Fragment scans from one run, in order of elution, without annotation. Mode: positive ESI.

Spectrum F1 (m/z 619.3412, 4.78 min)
high (> 20 %) | 565.2471 / 509.1842 / 453.1207 / 223.0504
mid (5–20 %) | 397.0570 / 335.1773 / 279.1140
low (≤ 5 %) | 569.2484 / 513.1765 / 297.1258 / 271.2068 / 241.0624 / 215.1425

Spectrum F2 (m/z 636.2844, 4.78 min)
high (> 20 %) | 621.3083 / 619.2915 / 565.2460 / 509.1830 / 453.1215
mid (5–20 %) | 625.2952 / 619.4222 / 619.3942 / 569.2387 / 321.1516 / 223.0488
low (≤ 5 %) | 566.2428 / 565.3062 / 279.1151

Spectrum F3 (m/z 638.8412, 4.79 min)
high (> 20 %) | 622.3104 / 621.3063 / 566.2488 / 565.2452 / 510.1861 / 509.1822 / 453.1214
mid (5–20 %) | 454.1259 / 397.0593 / 336.1798 / 335.1765 / 279.1136 / 271.2049 / 223.0511

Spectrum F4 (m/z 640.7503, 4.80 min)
high (> 20 %) | 623.3154
mid (5–20 %) | 624.3202 / 567.2534 / 511.1907 / 510.1877
low (≤ 5 %) | 622.3130 / 566.2489 / 509.1847 / 455.1276 / 454.1248 / 336.1789 / 280.1168 / 279.1142 / 223.0511

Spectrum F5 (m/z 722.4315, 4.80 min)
high (> 20 %) | 722.4270 / 621.3087 / 102.1279
mid (5–20 %) | 623.3124
low (≤ 5 %) | 624.3148 / 567.2516 / 565.2448 / 511.1881 / 510.1859 / 509.1833 / 453.1204 / 433.1522

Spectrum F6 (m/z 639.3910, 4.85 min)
high (> 20 %) | 622.3097 / 566.2488 / 510.1870 / 509.1841
mid (5–20 %) | 623.9395 / 621.3086 / 565.2465 / 454.1258 / 453.1219 / 336.1802 / 335.1765 / 280.1175 / 279.1141 / 223.0514

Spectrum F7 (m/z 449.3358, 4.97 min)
high (> 20 %) | 449.3372 / 436.3401 / 413.2658 / 391.2843 / 149.0236 / 59.0616
mid (5–20 %) | 419.3153 / 279.1606 / 275.1633 / 167.0322
low (≤ 5 %) | 419.2953 / 301.1377 / 293.1782 / 121.0280

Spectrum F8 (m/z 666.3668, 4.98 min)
high (> 20 %) | 666.3691 / 643.2926 / 621.3100
low (≤ 5 %) | 626.4135 / 625.4096 / 565.2513 / 509.1852

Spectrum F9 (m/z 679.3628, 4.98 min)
high (> 20 %) | 679.3628 / 666.3674 / 621.3105
mid (5–20 %) | 643.2924 / 59.0622
low (≤ 5 %) | 677.2095 / 626.4088 / 565.2490 / 509.1832

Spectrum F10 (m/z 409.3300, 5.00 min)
high (> 20 %) | 392.2892 / 150.0254 / 149.0224
mid (5–20 %) | 409.3340 / 280.1606 / 168.0365 / 167.0329
low (≤ 5 %) | 279.1595 / 265.1801 / 191.0690 / 113.1332 / 71.0865 / 57.0712

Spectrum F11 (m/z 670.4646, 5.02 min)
high (> 20 %) | 670.4670 / 625.4077 / 485.3597
mid (5–20 %) | 385.2959
low (≤ 5 %) | 653.4784 / 653.4460 / 647.3404 / 505.3510 / 485.1171 / 467.3397 / 425.3330 / 367.2784 / 119.0844 / 105.0687

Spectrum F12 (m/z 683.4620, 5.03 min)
high (> 20 %) | 683.4624 / 670.4675
mid (5–20 %) | 643.2922 / 625.4079 / 623.3158 / 59.0617
low (≤ 5 %) | 622.3095 / 621.3045 / 610.2737 / 567.2491 / 505.3499 / 494.3839 / 467.3778 / 385.2924

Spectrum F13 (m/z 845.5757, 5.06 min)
high (> 20 %) | 845.5773 / 354.3727
low (≤ 5 %) | 800.5263 / 744.4533 / 688.3967 / 582.3571 / 526.2888 / 470.2278 / 413.2638 / 308.1230 / 284.2947 / 219.1737 / 184.0731 / 179.1059

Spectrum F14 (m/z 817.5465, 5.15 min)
high (> 20 %) | 817.5449 / 688.3911 / 675.5411 / 632.3295 / 184.0726
mid (5–20 %) | 800.5144 / 744.4575 / 576.2709 / 470.2294 / 219.1733 / 163.1106
low (≤ 5 %) | 675.4243 / 526.2889 / 364.1832

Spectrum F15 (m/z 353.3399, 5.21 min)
high (> 20 %) | 350.3411 / 69.0725
mid (5–20 %) | 350.3723 / 349.2247 / 127.0900
low (≤ 5 %) | 308.1666 / 285.2816 / 84.0810 / 59.0623 / 59.0495

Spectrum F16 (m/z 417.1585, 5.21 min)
high (> 20 %) | 417.1604 / 393.3323 / 393.2966 / 150.0254 / 149.0222
mid (5–20 %) | 400.3527 / 353.3565 / 350.3420 / 335.1743 / 229.0077 / 165.0315 / 151.0274 / 147.1165 / 147.0168

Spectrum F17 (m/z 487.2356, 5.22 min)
high (> 20 %) | 487.2355 / 436.3388 / 417.1579 / 391.2830 / 149.0229
mid (5–20 %) | 419.1631 / 393.3330 / 361.0893 / 279.1597 / 261.1481 / 167.0348 / 165.0326 / 147.0185
low (≤ 5 %) | 387.1498

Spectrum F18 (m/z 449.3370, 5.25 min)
high (> 20 %) | 449.3383 / 352.3563 / 59.0620

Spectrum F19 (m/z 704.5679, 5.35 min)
high (> 20 %) | 704.5681 / 184.0729
mid (5–20 %) | 523.2619 / 299.0625 / 186.0781 / 185.0756
low (≤ 5 %) | 612.1685 / 373.0836 / 371.0976 / 355.0717 / 297.0836 / 225.0429 / 223.0656 / 187.0807

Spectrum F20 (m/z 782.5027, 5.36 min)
high (> 20 %) | 782.5089 / 704.5667 / 184.0724
mid (5–20 %) | 724.5457 / 599.4943 / 564.3413 / 346.1743 / 260.1645 / 219.1748 / 217.1577 / 186.0764 / 185.0755
low (≤ 5 %) | 780.0884 / 723.5366

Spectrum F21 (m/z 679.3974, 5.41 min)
high (> 20 %) | 679.3964 / 621.3440
mid (5–20 %) | 340.3568 / 59.0623
low (≤ 5 %) | 415.1795

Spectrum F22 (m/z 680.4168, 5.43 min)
high (> 20 %) | 670.4656 / 653.4398
mid (5–20 %) | 621.3441
low (≤ 5 %) | 519.3675 / 385.2938 / 119.0845 / 59.0620

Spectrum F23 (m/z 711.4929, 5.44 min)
high (> 20 %) | 711.4927 / 701.5578 / 184.0726
mid (5–20 %) | 59.0625
low (≤ 5 %) | 698.4974 / 653.4378

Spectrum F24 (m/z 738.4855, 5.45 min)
high (> 20 %) | 738.4860 / 711.4919 / 701.5593
low (≤ 5 %) | 652.4625 / 528.4747 / 372.3828 / 184.0715 / 88.1127

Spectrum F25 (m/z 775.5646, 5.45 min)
high (> 20 %) | 758.5653 / 711.4946 / 184.0722
mid (5–20 %) | 775.5662 / 738.4780 / 701.5529
low (≤ 5 %) | 738.5535 / 575.5026

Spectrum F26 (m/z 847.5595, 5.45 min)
high (> 20 %) | 847.5549 / 775.5677 / 758.5691
mid (5–20 %) | 830.5256 / 775.4789 / 774.4702 / 770.5026 / 738.4884 / 711.5236 / 711.4898 / 575.5033 / 552.3405 / 219.1729 / 184.0734

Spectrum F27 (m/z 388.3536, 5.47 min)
high (> 20 %) | 388.3546 / 383.3313 / 366.3724 / 270.3157
mid (5–20 %) | 349.3461 / 331.3358
low (≤ 5 %) | 371.3146 / 371.2226 / 296.3328 / 147.0638

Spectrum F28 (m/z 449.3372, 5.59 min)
high (> 20 %) | 449.3349 / 59.0617
mid (5–20 %) | 149.0218
low (≤ 5 %) | 178.0875 / 150.0260

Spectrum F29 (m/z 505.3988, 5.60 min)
high (> 20 %) | 505.3964 / 469.3628 / 469.3281 / 59.0618
mid (5–20 %) | 449.3467
low (≤ 5 %) | 452.4442 / 449.3857 / 329.1772

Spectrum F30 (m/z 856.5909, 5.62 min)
high (> 20 %) | 856.5903 / 780.5510
mid (5–20 %) | 815.5626 / 755.5110 / 219.1727
low (≤ 5 %) | 815.6636 / 798.5593 / 233.1880 / 184.0732

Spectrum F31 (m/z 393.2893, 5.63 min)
high (> 20 %) | 270.3148
mid (5–20 %) | 151.0269 / 150.0259 / 149.0222
low (≤ 5 %) | 281.1737

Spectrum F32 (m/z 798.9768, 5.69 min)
high (> 20 %) | 784.5781 / 754.5363 / 391.2841 / 219.1735 / 184.0725
mid (5–20 %) | 752.5231 / 149.0221
low (≤ 5 %) | 392.2934 / 279.1584 / 167.0341

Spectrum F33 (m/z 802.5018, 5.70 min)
high (> 20 %) | 785.5288 / 220.1767 / 219.1739
mid (5–20 %) | 729.4666
low (≤ 5 %) | 799.9804 / 219.9227 / 203.1427

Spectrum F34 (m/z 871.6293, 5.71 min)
high (> 20 %) | 871.6193 / 822.4807
mid (5–20 %) | 88.1124
low (≤ 5 %) | 88.0756

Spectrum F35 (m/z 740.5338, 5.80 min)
high (> 20 %) | 717.5875 / 557.5079 / 551.5004 / 184.0727
mid (5–20 %) | 699.5795 / 681.5000 / 599.4963 / 556.5070
low (≤ 5 %) | 725.5526 / 723.5159 / 681.4504 / 557.4529 / 535.4691 / 146.9814

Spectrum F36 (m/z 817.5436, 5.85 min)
high (> 20 %) | 817.5435 / 725.5552 / 219.1735
mid (5–20 %) | 759.5615 / 744.4565 / 666.4814 / 542.4892 / 179.1056
low (≤ 5 %) | 800.5142 / 758.5588 / 688.3924 / 632.3300 / 235.1681 / 184.0730

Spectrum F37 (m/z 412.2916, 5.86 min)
high (> 20 %) | 395.2650 / 227.1995 / 212.2365 / 203.1329 / 175.1355 / 162.9475 / 117.0937 / 59.0510

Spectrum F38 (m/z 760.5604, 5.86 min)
high (> 20 %) | 184.0735
mid (5–20 %) | 703.5724
low (≤ 5 %) | 685.5660 / 125.0003

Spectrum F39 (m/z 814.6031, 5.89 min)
high (> 20 %) | 814.6018 / 804.5518 / 756.5522 / 184.0727

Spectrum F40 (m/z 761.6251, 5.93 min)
high (> 20 %) | 703.5720 / 184.0721

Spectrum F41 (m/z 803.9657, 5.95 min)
high (> 20 %) | 784.5728 / 783.5690 / 782.5667 / 745.4745 / 621.4843 / 184.0721
mid (5–20 %) | 778.5323 / 745.5557 / 599.5017 / 146.9804
low (≤ 5 %) | 801.9680 / 744.4679 / 219.1728 / 185.0759

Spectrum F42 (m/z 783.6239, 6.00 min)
high (> 20 %) | 185.0754 / 184.0726
mid (5–20 %) | 781.0619
low (≤ 5 %) | 768.5529 / 521.3405 / 184.9596 / 124.9993

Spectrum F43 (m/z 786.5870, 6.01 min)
high (> 20 %) | 786.5861 / 184.0727
mid (5–20 %) | 783.5711 / 185.0755
low (≤ 5 %) | 784.0673 / 782.5676 / 768.5497 / 766.5345 / 726.5582 / 187.0796 / 186.0773 / 124.9993

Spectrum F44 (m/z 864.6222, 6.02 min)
high (> 20 %) | 864.6189 / 806.5684 / 786.5845
mid (5–20 %) | 184.0718

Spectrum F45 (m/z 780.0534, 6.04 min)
high (> 20 %) | 776.5774 / 184.0725
mid (5–20 %) | 721.4701 / 720.4630 / 706.5348 / 597.4813 / 596.4715
low (≤ 5 %) | 778.5275 / 756.5607 / 595.4758 / 574.4905 / 146.9811

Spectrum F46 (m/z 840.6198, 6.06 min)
high (> 20 %) | 840.6151 / 804.5485 / 782.5685
mid (5–20 %) | 745.4763 / 621.4828 / 184.0724
low (≤ 5 %) | 599.5005

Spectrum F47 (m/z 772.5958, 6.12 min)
high (> 20 %) | 766.5532 / 184.0727
mid (5–20 %) | 707.4600 / 583.4641 / 185.0753
low (≤ 5 %) | 762.5685 / 762.4979 / 732.5567 / 625.5115 / 561.4868 / 186.0768

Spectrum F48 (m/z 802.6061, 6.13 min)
high (> 20 %) | 794.5681 / 184.0728
mid (5–20 %) | 744.5524 / 219.1740
low (≤ 5 %) | 785.5269 / 784.5760 / 743.4606 / 619.4720 / 220.1762

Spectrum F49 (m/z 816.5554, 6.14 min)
high (> 20 %) | 816.5615 / 802.5910
mid (5–20 %) | 808.5724 / 807.5732 / 806.5715 / 804.5507 / 802.5389 / 794.5669 / 758.5608 / 757.4740 / 633.4792 / 184.0722
low (≤ 5 %) | 809.5807 / 219.1745

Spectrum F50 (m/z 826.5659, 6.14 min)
high (> 20 %) | 816.5630 / 184.0720
mid (5–20 %) | 809.5793 / 808.5743 / 807.5699 / 806.5677 / 804.5396 / 769.4687 / 768.5537 / 757.4703 / 633.4799 / 551.3266 / 550.3273 / 478.3293

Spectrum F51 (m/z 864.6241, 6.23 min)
high (> 20 %) | 808.5755 / 806.5673 / 184.0726
mid (5–20 %) | 864.6194 / 185.0760
low (≤ 5 %) | 186.0777

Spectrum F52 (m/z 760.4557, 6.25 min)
high (> 20 %) | 185.0759 / 184.0730
mid (5–20 %) | 758.1357 / 186.0773
low (≤ 5 %) | 124.9994

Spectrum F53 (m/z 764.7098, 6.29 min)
high (> 20 %) | 623.5027 / 579.5337 / 184.0726
mid (5–20 %) | 758.5671
low (≤ 5 %) | 624.5076

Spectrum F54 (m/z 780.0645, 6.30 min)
high (> 20 %) | 764.5272 / 760.5740 / 759.5718 / 758.5688 / 721.4766 / 623.5016 / 597.4843 / 579.5330 / 184.0729
mid (5–20 %) | 575.5037 / 185.0760
low (≤ 5 %) | 761.5768 / 624.5090 / 146.9810

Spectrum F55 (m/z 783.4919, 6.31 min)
high (> 20 %) | 185.0753 / 184.0725
mid (5–20 %) | 781.0626 / 124.9995
low (≤ 5 %) | 184.9598 / 86.0973

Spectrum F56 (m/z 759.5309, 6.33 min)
high (> 20 %) | 185.0742 / 184.0719
mid (5–20 %) | 757.1400 / 184.9584 / 124.9992
low (≤ 5 %) | 576.5033 / 497.3409 / 496.3364 / 184.8616 / 184.8500 / 86.0971

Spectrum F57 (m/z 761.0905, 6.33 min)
high (> 20 %) | 185.0756 / 184.0726
mid (5–20 %) | 759.5698 / 186.0770
low (≤ 5 %) | 124.9993

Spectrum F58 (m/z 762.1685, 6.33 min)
high (> 20 %) | 760.5739 / 186.0772 / 185.0758 / 184.0727
low (≤ 5 %) | 187.0796 / 124.9991

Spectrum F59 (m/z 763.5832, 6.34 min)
high (> 20 %) | 763.5840 / 761.5729 / 184.0725
mid (5–20 %) | 186.0769 / 185.0754
low (≤ 5 %) | 760.5709 / 623.5054 / 187.0791

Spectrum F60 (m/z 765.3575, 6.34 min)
high (> 20 %) | 763.5853 / 762.5748 / 624.5059 / 580.5359 / 579.5336
mid (5–20 %) | 761.5787 / 748.5432 / 623.5020 / 186.0760 / 184.0729
low (≤ 5 %) | 187.0788 / 185.0760

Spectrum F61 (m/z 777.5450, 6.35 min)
high (> 20 %) | 765.5293 / 624.5037 / 580.5374 / 579.5306 / 502.3252
mid (5–20 %) | 777.5406 / 763.5804 / 762.5827 / 737.4411 / 623.5043 / 575.5067 / 479.3347 / 478.3287
low (≤ 5 %) | 758.5718

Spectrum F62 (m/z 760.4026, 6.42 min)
high (> 20 %) | 185.0757 / 184.0728
mid (5–20 %) | 758.1370 / 186.0772
low (≤ 5 %) | 124.9992

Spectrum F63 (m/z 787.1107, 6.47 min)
high (> 20 %) | 185.0756 / 184.0729
mid (5–20 %) | 784.5806 / 186.0769
low (≤ 5 %) | 124.9987

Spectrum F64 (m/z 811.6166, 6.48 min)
high (> 20 %) | 790.5714 / 185.0758 / 184.0726
mid (5–20 %) | 649.5173 / 186.0773

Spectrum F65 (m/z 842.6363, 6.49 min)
high (> 20 %) | 842.6296 / 811.5920 / 784.5844 / 184.0726

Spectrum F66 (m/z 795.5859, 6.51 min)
high (> 20 %) | 795.5795 / 784.5837 / 746.5676 / 579.5342 / 184.0728
mid (5–20 %) | 785.5882 / 778.5586 / 747.4926
low (≤ 5 %) | 623.5013

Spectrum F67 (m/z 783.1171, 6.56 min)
high (> 20 %) | 184.0731
mid (5–20 %) | 766.5696 / 625.5193 / 185.0756
low (≤ 5 %) | 781.0597 / 124.9990

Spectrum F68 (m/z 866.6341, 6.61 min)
high (> 20 %) | 866.6321 / 810.5951 / 808.5847 / 184.0728
low (≤ 5 %) | 185.0762

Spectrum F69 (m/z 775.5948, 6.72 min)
high (> 20 %) | 775.5919
mid (5–20 %) | 185.0758 / 184.0724
low (≤ 5 %) | 773.5867 / 772.5826 / 768.5871 / 761.5878 / 760.5812 / 634.5244 / 391.2787 / 390.2755 / 386.2760 / 385.2723 / 186.0771

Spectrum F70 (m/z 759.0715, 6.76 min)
high (> 20 %) | 184.0733
mid (5–20 %) | 185.0768
low (≤ 5 %) | 757.5518 / 750.5433 / 609.5247 / 124.9994

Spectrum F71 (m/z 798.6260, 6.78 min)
high (> 20 %) | 794.6049 / 184.0731
low (≤ 5 %) | 796.0524 / 739.4671

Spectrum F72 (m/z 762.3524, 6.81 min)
high (> 20 %) | 185.0761 / 184.0733
mid (5–20 %) | 760.1505 / 186.0778
low (≤ 5 %) | 758.5706 / 124.9997

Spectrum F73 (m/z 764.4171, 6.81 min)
high (> 20 %) | 762.5907 / 186.0771 / 185.0762 / 184.0730
mid (5–20 %) | 761.5883 / 579.5342 / 187.0796
low (≤ 5 %) | 760.5870 / 124.9996

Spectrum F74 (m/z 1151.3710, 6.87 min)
high (> 20 %) | 783.5682 / 782.5656 / 771.6064 / 760.5844
mid (5–20 %) | 761.5863 / 723.4932 / 184.0726
low (≤ 5 %) | 1151.3578 / 772.0729 / 599.4989 / 577.5208

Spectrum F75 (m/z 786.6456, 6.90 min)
high (> 20 %) | 784.0804 / 184.0724
mid (5–20 %) | 524.3694 / 185.1667 / 185.0656 / 184.9590 / 184.8630 / 124.9996
low (≤ 5 %) | 784.6597 / 603.5317 / 522.3542 / 186.8446 / 184.8503 / 86.0973

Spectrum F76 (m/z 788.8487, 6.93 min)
high (> 20 %) | 186.0776 / 185.0760 / 184.0730
mid (5–20 %) | 786.0814
low (≤ 5 %) | 124.9996

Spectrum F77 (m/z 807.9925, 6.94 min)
high (> 20 %) | 788.6061 / 787.6033 / 786.6002 / 749.5080 / 625.5137 / 184.0732
mid (5–20 %) | 603.5334 / 185.0763
low (≤ 5 %) | 805.9943 / 789.6099 / 186.0776 / 146.9817 / 124.9995

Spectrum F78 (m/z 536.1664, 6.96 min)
high (> 20 %) | 536.1655 / 519.1374 / 503.1071 / 415.0362 / 299.0613
mid (5–20 %) | 359.0289 / 344.9756 / 281.0504 / 239.0948 / 167.0546 / 149.0440
low (≤ 5 %) | 283.0288 / 225.0421 / 223.0615

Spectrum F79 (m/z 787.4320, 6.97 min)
high (> 20 %) | 785.0815 / 185.0750 / 184.0727
mid (5–20 %) | 184.9596 / 124.9996
low (≤ 5 %) | 604.5355 / 525.3727 / 524.3689 / 184.8641 / 184.8503 / 86.0973

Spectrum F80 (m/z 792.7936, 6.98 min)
high (> 20 %) | 789.6088 / 651.5340 / 184.0734
mid (5–20 %) | 652.5356 / 186.0779 / 185.0762
low (≤ 5 %) | 788.6064

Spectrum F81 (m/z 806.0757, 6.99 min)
high (> 20 %) | 792.5833 / 651.5346 / 184.0728
mid (5–20 %) | 806.0771 / 793.5867 / 789.6064 / 787.6026 / 786.6010 / 604.5381 / 603.5358 / 507.3620 / 506.3608 / 503.3314 / 502.3281

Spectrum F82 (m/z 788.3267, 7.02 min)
high (> 20 %) | 185.0761 / 184.0733
mid (5–20 %) | 786.0795 / 186.0776
low (≤ 5 %) | 124.9997

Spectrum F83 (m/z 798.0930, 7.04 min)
high (> 20 %) | 790.6108 / 787.6028 / 786.5988 / 184.0726
mid (5–20 %) | 789.6072 / 788.6042 / 750.5150 / 749.5065 / 626.5194 / 625.5161 / 603.5347 / 502.3287 / 185.0756
low (≤ 5 %) | 604.5356

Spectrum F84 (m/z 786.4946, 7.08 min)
high (> 20 %) | 784.0824 / 184.0729
mid (5–20 %) | 524.3708 / 185.1670 / 185.0656 / 184.9595 / 124.9996
low (≤ 5 %) | 784.6561 / 603.5331 / 502.3277 / 186.0570 / 184.8637 / 184.8506 / 86.0975

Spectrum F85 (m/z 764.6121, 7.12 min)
high (> 20 %) | 764.6165
mid (5–20 %) | 603.5343 / 579.5344 / 184.0728
low (≤ 5 %) | 762.1713 / 744.5594

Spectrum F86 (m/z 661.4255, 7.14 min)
high (> 20 %) | 264.2686
mid (5–20 %) | 605.3751 / 549.3136 / 534.5234 / 493.2519 / 282.2787 / 252.2679
low (≤ 5 %) | 516.5114

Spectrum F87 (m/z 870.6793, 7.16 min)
high (> 20 %) | 818.6030 / 812.6157
mid (5–20 %) | 184.0722
low (≤ 5 %) | 760.5810

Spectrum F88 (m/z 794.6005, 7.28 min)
high (> 20 %) | 794.6030 / 653.5505
mid (5–20 %) | 746.6061 / 184.0731

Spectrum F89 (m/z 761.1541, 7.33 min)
high (> 20 %) | 579.5347 / 184.0728
mid (5–20 %) | 185.0759
low (≤ 5 %) | 327.2896 / 296.2961 / 253.2529 / 124.9994

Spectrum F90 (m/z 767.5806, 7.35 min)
high (> 20 %) | 762.5998 / 184.0731
low (≤ 5 %) | 510.3517 / 492.3417 / 124.9998

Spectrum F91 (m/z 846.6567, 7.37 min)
high (> 20 %) | 846.6586 / 796.6212 / 788.6181 / 184.0730

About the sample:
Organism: Mus musculus
Study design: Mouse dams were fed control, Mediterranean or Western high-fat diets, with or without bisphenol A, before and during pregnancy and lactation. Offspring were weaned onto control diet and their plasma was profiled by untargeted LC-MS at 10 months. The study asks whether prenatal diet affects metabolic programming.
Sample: time: 10 months; material: plasma; treatment: maternal Mediterranean diet plus BPA
Title: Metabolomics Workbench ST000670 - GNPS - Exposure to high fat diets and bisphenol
